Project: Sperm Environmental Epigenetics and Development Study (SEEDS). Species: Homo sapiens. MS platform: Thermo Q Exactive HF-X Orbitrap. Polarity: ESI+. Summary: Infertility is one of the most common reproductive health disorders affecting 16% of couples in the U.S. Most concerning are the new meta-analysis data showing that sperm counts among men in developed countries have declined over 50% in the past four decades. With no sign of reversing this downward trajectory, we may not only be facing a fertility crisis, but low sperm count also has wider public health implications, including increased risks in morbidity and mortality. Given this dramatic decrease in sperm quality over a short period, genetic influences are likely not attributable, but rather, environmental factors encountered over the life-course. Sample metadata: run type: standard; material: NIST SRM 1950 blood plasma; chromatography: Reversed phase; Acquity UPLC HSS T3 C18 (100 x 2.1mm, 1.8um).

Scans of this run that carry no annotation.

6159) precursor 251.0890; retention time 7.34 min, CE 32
#peak_mz,abundance (%)
174.955,8
188.970,41
192.965,6
193.083,60
202.986,6
206.980,71
218.981,33
220.998,6
236.991,52
251.086,100

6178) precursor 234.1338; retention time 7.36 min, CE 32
#peak_mz,abundance (%)
84.960,39
111.042,24
145.050,100
173.081,56
174.052,30
188.974,25
202.049,42
217.109,75
223.927,26
234.136,57

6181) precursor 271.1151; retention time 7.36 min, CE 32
#peak_mz,abundance (%)
84.960,45
123.043,21
197.079,55
200.917,54
201.916,16
203.882,16
228.914,19
256.903,63
257.905,24
271.112,100

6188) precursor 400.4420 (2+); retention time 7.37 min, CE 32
#peak_mz,abundance (%)
58.098,29
64.809,29
156.470,31
341.880,35
361.408,100

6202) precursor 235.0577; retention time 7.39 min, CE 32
#peak_mz,abundance (%)
84.960,29
100.992,11
136.913,11
188.969,15
189.046,11
202.980,18
204.982,21
207.053,18
220.985,23
235.056,100

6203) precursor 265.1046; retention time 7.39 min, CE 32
#peak_mz,abundance (%)
84.960,35
172.973,26
190.984,26
202.984,52
205.082,36
208.883,22
220.996,100
232.925,22
232.998,45
251.006,65

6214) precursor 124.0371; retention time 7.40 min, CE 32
#peak_mz,abundance (%)
59.930,6
92.901,19
93.013,15
96.042,17
97.007,10
109.966,9
110.956,7
111.023,68
112.039,12
124.039,100

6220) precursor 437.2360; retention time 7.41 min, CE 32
#peak_mz,abundance (%)
436.953,1
437.236,100
437.456,1
437.514,1

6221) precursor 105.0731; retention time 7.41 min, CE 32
#peak_mz,abundance (%)
55.935,6
56.943,11
61.085,7
72.937,100
73.047,42
86.953,10
90.948,41
91.057,38
102.947,10
105.070,22

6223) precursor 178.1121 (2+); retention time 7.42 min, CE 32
#peak_mz,abundance (%)
84.960,39
88.022,28
127.956,13
132.959,14
132.980,11
145.968,35
163.977,16
170.096,17
170.600,23
178.113,100

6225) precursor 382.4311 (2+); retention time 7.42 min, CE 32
#peak_mz,abundance (%)
67.237,65
74.052,61
202.872,100
220.881,91
308.971,67
375.425,94

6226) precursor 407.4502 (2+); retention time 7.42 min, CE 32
#peak_mz,abundance (%)
210.669,26
252.482,24
349.407,39
361.409,100
361.908,44
375.434,29
432.109,27

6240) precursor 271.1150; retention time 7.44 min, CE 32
#peak_mz,abundance (%)
84.960,31
137.057,15
182.908,20
197.078,50
200.917,55
228.913,25
256.907,68
257.906,21
260.939,15
271.112,100

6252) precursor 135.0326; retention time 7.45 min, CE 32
#peak_mz,abundance (%)
58.943,7
84.960,100
87.100,10
91.940,6
92.948,3
102.970,4
104.948,12
106.964,7
107.048,3
107.085,3

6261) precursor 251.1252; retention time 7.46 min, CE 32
#peak_mz,abundance (%)
84.960,9
174.954,10
188.969,61
192.964,13
193.083,44
204.964,11
206.980,100
218.980,57
220.996,11
236.991,76

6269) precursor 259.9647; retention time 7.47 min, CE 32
#peak_mz,abundance (%)
167.918,29
168.925,96
183.912,86
185.930,69
186.936,30
203.940,80
213.920,32
213.959,100
227.935,51
231.973,55

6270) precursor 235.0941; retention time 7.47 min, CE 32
#peak_mz,abundance (%)
52.989,44
84.961,95
172.959,48
179.106,63
188.969,55
189.046,100
202.967,57
207.058,67
220.908,58
220.990,97

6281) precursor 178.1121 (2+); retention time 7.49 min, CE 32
#peak_mz,abundance (%)
72.937,24
84.960,98
88.022,73
90.948,31
118.943,25
127.956,32
132.959,39
145.967,90
163.978,43
178.113,100

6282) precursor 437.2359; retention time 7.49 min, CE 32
#peak_mz,abundance (%)
76.958,3
437.236,100

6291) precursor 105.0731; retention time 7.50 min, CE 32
#peak_mz,abundance (%)
53.039,5
56.943,12
72.937,100
73.047,38
86.953,10
88.932,5
90.948,41
91.058,42
102.947,13
105.070,19

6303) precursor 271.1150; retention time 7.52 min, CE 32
#peak_mz,abundance (%)
55.945,12
84.960,38
197.080,25
200.918,45
201.916,17
228.915,27
256.906,66
257.905,36
271.112,100

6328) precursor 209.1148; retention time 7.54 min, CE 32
#peak_mz,abundance (%)
84.960,33
90.948,7
114.984,13
130.980,19
132.994,15
148.991,10
158.974,20
176.984,57
194.994,7
209.116,100

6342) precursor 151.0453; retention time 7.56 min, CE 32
#peak_mz,abundance (%)
56.942,14
72.937,35
74.953,14
86.953,28
88.968,39
90.948,19
102.948,17
104.963,100
118.943,13
118.979,23

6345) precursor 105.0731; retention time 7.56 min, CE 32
#peak_mz,abundance (%)
55.935,4
56.943,12
61.084,5
72.937,100
73.047,39
86.953,8
90.948,41
91.057,38
102.948,10
105.070,21

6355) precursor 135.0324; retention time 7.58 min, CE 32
#peak_mz,abundance (%)
58.942,6
84.960,100
87.100,11
88.953,3
91.941,7
92.949,3
102.970,3
104.948,13
106.964,8
120.943,3

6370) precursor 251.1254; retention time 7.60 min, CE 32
#peak_mz,abundance (%)
174.956,9
188.970,47
192.965,10
193.084,33
204.965,10
206.980,77
218.980,46
220.997,12
236.991,55
251.129,100

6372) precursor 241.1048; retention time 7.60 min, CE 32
#peak_mz,abundance (%)
181.049,19
183.912,100
201.922,31
223.165,13
226.959,11
227.025,43
227.938,36
229.000,42
229.919,10
241.107,20

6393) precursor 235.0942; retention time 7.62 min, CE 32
#peak_mz,abundance (%)
57.071,41
61.950,42
84.960,100
145.017,45
174.901,41
188.970,85
189.045,45
202.980,54
207.055,56
220.985,87

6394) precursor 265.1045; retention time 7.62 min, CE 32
#peak_mz,abundance (%)
84.960,30
98.975,16
158.997,15
190.986,22
202.985,73
220.997,100
232.997,35
237.913,15
251.010,37
265.105,72

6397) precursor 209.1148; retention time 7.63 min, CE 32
#peak_mz,abundance (%)
84.960,55
90.947,9
114.984,12
130.979,19
132.995,11
144.981,9
148.990,12
158.974,23
176.984,81
209.115,100
